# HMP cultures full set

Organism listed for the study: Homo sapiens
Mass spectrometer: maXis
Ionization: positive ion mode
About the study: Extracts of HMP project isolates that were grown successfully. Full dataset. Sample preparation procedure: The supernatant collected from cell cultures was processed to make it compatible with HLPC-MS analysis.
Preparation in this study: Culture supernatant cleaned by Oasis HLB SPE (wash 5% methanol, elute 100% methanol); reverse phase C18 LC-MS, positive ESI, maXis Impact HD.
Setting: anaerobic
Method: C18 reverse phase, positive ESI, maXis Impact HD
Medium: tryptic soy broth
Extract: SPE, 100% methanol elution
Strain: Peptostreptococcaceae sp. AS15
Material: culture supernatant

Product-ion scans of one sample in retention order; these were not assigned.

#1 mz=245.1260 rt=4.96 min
ProductMz;height
91.0529;122
112.0546;122
120.0793;237
125.0300;75
125.9858;93
129.1026;90
144.9846;93
152.0201;97
153.0695;101
154.0733;291
180.0100;115
181.0984;266
205.0179;86
207.1417;86
217.1090;93
222.0090;122
234.9485;79
245.1295;999

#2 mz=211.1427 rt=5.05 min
ProductMz;height
80.9462;59
84.0769;80
84.9609;78
86.0972;43
98.0634;43
99.0607;39
111.1135;54
114.0899;39
136.0078;43
138.1285;122
150.0651;56
153.0650;50
155.1057;50
183.1520;41
184.1543;59
188.0794;56
194.1159;50
211.1437;999

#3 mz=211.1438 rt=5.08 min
ProductMz;height
86.0950;182
97.9835;52
98.0579;72
99.0440;90
110.0259;110
114.0858;58
121.0787;81
132.9655;84
133.9673;52
138.1289;119
140.9854;55
147.9911;64
154.0729;188
156.0711;107
162.0094;52
169.0538;75
170.9586;90
211.1455;999

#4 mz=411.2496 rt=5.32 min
ProductMz;height
98.9823;256
115.1127;44
127.0165;171
150.8854;45
155.0088;62
182.8603;31
183.0109;36
183.0418;652
184.0441;75
185.0438;51
201.0535;175
202.0646;55
223.0501;33
238.9874;36
285.2434;999
286.2449;168
339.1816;41
387.0965;39

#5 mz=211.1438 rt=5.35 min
ProductMz;height
84.9589;65
86.0968;118
98.0596;102
102.9685;43
109.0800;45
114.0901;43
118.0015;39
136.9319;43
145.0276;74
151.9783;55
153.0400;61
155.1546;43
158.0626;61
170.0858;57
193.1221;57
194.1152;84
207.0211;47
211.1407;999

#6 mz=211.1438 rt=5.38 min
ProductMz;height
86.0949;307
98.0578;58
114.0822;39
138.1304;63
148.9427;29
152.0616;42
164.0437;27
168.0361;42
183.1484;61
185.1665;47
187.0703;45
194.9831;32
204.9956;36
211.1449;999

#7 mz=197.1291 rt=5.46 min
ProductMz;height
85.9454;78
86.9429;71
101.0756;71
101.9883;85
133.9568;89
154.0746;152
169.1347;97
169.9905;89
172.9790;134
177.9793;74
182.0849;93
190.9821;100
197.1276;999

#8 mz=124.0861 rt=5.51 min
ProductMz;height
84.9603;142
99.0248;108
120.9807;67
124.0875;999

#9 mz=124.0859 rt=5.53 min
ProductMz;height
84.9563;228
97.0300;143
112.0392;131
124.0855;999

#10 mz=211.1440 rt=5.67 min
ProductMz;height
82.9437;49
86.0966;259
87.1014;49
89.9078;60
98.0588;107
127.0518;55
138.1246;53
143.9973;51
154.0797;60
167.1204;84
177.0520;53
183.1708;55
195.1124;55
209.0607;43
211.1450;999

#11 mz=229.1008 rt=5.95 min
ProductMz;height
80.9500;103
84.9588;309
118.9624;108
125.0691;353
128.9604;147
135.9701;176
141.0078;147
145.9944;113
146.9568;93
159.0106;240
159.9666;122
163.9732;108
165.9595;171
168.0939;93
174.1853;162
181.0959;999
185.9206;132
209.9916;132

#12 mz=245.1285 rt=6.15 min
ProductMz;height
100.0942;87
120.0782;152
121.0838;65
129.0526;70
134.9616;68
153.0512;87
154.0769;281
162.9079;104
181.0974;349
191.9679;93
197.0801;79
205.0159;110
217.1341;214
218.1398;93
220.9048;101
221.1486;113
238.9266;104
245.1292;999

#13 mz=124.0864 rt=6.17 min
ProductMz;height
79.0220;64
84.9594;34
88.0228;69
89.0162;37
91.0253;130
97.0285;106
98.0258;80
99.0250;90
100.0304;175
124.0841;999

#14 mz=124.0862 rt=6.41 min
ProductMz;height
83.0627;81
85.0431;55
88.0228;111
124.0864;999

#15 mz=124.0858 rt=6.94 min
ProductMz;height
123.0535;43
123.0763;64
123.0929;75
124.0386;107
124.0849;999

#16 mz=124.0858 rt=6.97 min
ProductMz;height
83.0623;73
90.0193;84
124.0867;999

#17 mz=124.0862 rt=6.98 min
ProductMz;height
97.0268;47
107.0607;90
124.0863;999

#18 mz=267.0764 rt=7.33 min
ProductMz;height
114.0405;68
117.9410;93
141.9821;85
152.0027;85
167.0343;97
176.0443;76
176.0725;102
193.0755;135
203.0798;440
211.1509;131
214.0391;114
221.0852;169
221.1448;110
225.1270;144
226.2528;76
227.1777;119
267.0762;999

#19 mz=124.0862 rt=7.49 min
ProductMz;height
83.0632;54
124.0859;999

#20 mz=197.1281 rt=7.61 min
ProductMz;height
85.9426;90
86.1020;132
92.9469;66
98.0603;215
100.0751;97
137.0701;90
140.1055;73
142.0605;104
148.9613;62
169.0610;83
169.1173;73
197.1252;999

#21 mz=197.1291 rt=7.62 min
ProductMz;height
85.1016;112
98.0585;209
113.0724;123
125.9660;86
148.9634;75
155.0806;67
156.9905;71
157.0740;78
169.1441;75
173.9913;138
197.1263;999

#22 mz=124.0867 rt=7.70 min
ProductMz;height
83.0601;29
124.0871;999

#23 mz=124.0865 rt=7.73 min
ProductMz;height
84.0553;87
124.0858;999

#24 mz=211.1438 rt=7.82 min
ProductMz;height
86.0958;119
121.0663;46
130.9308;66
154.9680;99
169.0951;129
179.0281;82
183.1473;99
192.1318;79
195.0883;46
211.1457;999

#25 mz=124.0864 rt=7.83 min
ProductMz;height
82.0532;25
124.0867;999

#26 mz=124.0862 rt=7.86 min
ProductMz;height
83.0595;49
84.0423;53
96.0808;47
107.0584;49
124.0857;999

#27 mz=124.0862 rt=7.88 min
ProductMz;height
83.0588;38
124.0858;999

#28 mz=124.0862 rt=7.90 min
ProductMz;height
83.0588;54
124.0860;999

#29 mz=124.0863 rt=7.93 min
ProductMz;height
83.0609;48
124.0876;999

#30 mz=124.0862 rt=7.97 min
ProductMz;height
123.0596;85
123.0892;252
123.4530;50
124.0852;999

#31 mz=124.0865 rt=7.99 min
ProductMz;height
106.0634;14
124.0864;999

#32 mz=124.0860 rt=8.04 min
ProductMz;height
98.0728;41
106.0684;22
124.0868;999

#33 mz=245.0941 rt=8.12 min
ProductMz;height
84.0433;63
120.0853;88
125.0719;98
126.0759;65
137.9714;78
153.0674;100
154.0740;73
162.9023;244
164.1155;38
169.9692;63
181.0978;999
181.1580;45
182.1015;120
199.9839;43
230.0832;48
245.0976;186

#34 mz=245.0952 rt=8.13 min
ProductMz;height
120.0810;94
124.0844;109
125.0728;105
153.0876;86
154.0706;68
159.0810;116
162.9065;402
163.9159;68
180.1104;116
180.9182;53
181.0956;999
184.0846;109
197.9840;49
204.1266;128
209.0986;86
212.0905;94
227.0883;68
245.0945;113

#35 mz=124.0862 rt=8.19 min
ProductMz;height
78.0315;13
82.0511;15
83.0619;21
107.0560;18
124.0872;999

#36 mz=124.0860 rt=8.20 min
ProductMz;height
82.0528;37
82.0636;35
83.0580;62
124.0872;999

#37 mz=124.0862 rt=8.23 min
ProductMz;height
82.0541;38
83.0656;45
84.0434;18
85.0759;30
124.0863;999

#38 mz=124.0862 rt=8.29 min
ProductMz;height
83.0610;105
124.0864;999

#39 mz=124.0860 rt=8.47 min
ProductMz;height
83.0592;24
124.0868;999

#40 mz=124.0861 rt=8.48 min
ProductMz;height
83.0619;47
124.0859;999

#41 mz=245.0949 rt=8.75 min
ProductMz;height
115.9715;67
133.9692;60
146.0702;60
150.9769;96
153.1046;53
162.9062;652
180.9204;113
181.0972;999
197.1343;89
203.0971;89
204.1111;103
217.1335;42
227.1775;89
228.2403;128
229.1382;85
245.0918;181

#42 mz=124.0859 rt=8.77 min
ProductMz;height
83.0579;54
124.0853;999

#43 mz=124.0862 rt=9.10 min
ProductMz;height
83.0609;35
84.0529;16
98.0621;18
107.0618;12
124.0860;999

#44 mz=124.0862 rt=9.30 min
ProductMz;height
83.0589;20
84.0527;16
97.0770;11
122.0806;13
124.0858;999

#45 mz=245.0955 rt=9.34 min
ProductMz;height
98.0592;60
115.9636;44
125.0683;223
126.0717;62
133.9730;40
143.9571;58
145.9564;62
148.9631;48
153.1008;54
154.0716;78
177.9749;38
179.9823;158
181.0625;78
181.0966;999
182.1085;94
197.9876;46
211.1091;44
212.0953;50

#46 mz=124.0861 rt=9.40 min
ProductMz;height
83.0591;39
124.0861;999

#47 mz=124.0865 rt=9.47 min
ProductMz;height
83.0602;124
124.0861;999

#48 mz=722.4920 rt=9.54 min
ProductMz;height
251.0469;53
327.0793;96
383.1400;78
439.2040;201
440.2077;40
495.2666;228
496.2724;85
551.3344;55
552.3319;30
607.3941;91
608.3975;46
663.4542;274
664.4555;132
665.4543;20
685.4388;999
686.4398;320

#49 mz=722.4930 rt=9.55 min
ProductMz;height
251.0460;60
327.0798;175
328.0796;27
383.1417;103
384.1448;32
439.2039;279
440.2073;56
495.2666;408
496.2683;136
551.3289;91
552.3325;41
607.3918;133
608.3981;58
663.4554;490
664.4577;203
665.4636;49
685.4351;999
686.4427;289

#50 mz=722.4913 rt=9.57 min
ProductMz;height
251.0464;79
327.0785;182
328.0786;59
383.1408;116
384.1377;26
439.2032;237
440.2050;127
495.2653;527
496.2702;127
551.3278;106
552.3256;36
607.3896;186
608.3912;69
663.4537;610
664.4565;288
665.4618;26
685.4352;999
686.4396;338

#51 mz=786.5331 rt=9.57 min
ProductMz;height
122.0931;37
123.0875;83
124.0858;999
125.0795;352
126.0666;53
126.1033;46
127.0845;44
383.1336;37
439.2060;70
495.2690;43
496.2612;32
497.2774;25
552.3416;31
607.3867;50
663.4499;139
664.4542;54

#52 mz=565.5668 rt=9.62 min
ProductMz;height
95.0836;79
109.1140;63
117.9527;48
206.8928;58
228.8798;71
229.0046;53
281.2996;90
282.2763;999
299.3073;491
300.3048;193
309.3268;354
310.3103;973
311.3167;280
327.3380;518
366.8983;55
415.2979;66
547.5578;66
565.5694;547

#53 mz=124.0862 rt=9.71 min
ProductMz;height
80.0496;29
83.0608;29
84.0524;36
97.0757;34
124.0848;999

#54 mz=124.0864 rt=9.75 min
ProductMz;height
83.0596;94
124.0858;999

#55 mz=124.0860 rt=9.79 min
ProductMz;height
85.0397;41
124.0864;999

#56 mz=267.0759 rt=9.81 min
ProductMz;height
84.0792;76
104.8524;52
114.0908;70
176.0542;64
204.0858;137
221.0838;67
226.2511;164
233.0987;91
265.1655;70
267.0731;999

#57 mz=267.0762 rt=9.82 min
ProductMz;height
140.9595;75
176.0592;111
203.0737;390
204.0808;147
208.0923;27
221.0944;52
226.1396;57
246.9934;48
267.0777;999

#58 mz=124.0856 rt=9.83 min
ProductMz;height
81.0592;37
83.0614;55
84.0524;31
107.0608;63
107.0751;44
124.0864;999

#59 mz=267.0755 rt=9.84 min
ProductMz;height
117.9587;39
149.1071;50
203.0802;312
204.0948;60
205.0845;54
207.1232;48
220.0205;41
221.0947;104
224.1431;54
226.2446;35
267.0754;999

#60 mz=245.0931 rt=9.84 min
ProductMz;height
91.9609;63
108.0629;91
110.0210;63
117.9614;75
121.0683;63
124.0721;50
125.0688;172
135.9675;116
137.0883;106
147.1121;88
179.9797;60
181.0971;999
182.0995;69
203.9711;72
206.1370;66
209.0956;97
218.1147;78
221.0089;75

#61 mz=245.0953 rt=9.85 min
ProductMz;height
84.0434;135
122.0716;70
124.0715;45
124.0872;79
161.9649;56
175.0081;56
179.9775;70
181.0960;999
187.0517;76
187.1179;82
245.0922;115

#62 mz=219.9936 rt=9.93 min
ProductMz;height
80.9445;70
82.9430;46
86.0971;102
90.9746;999
108.9831;84
148.0712;109
161.0191;88
177.1002;74
177.1405;60

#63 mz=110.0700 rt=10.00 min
ProductMz;height
88.0054;62
110.0696;999
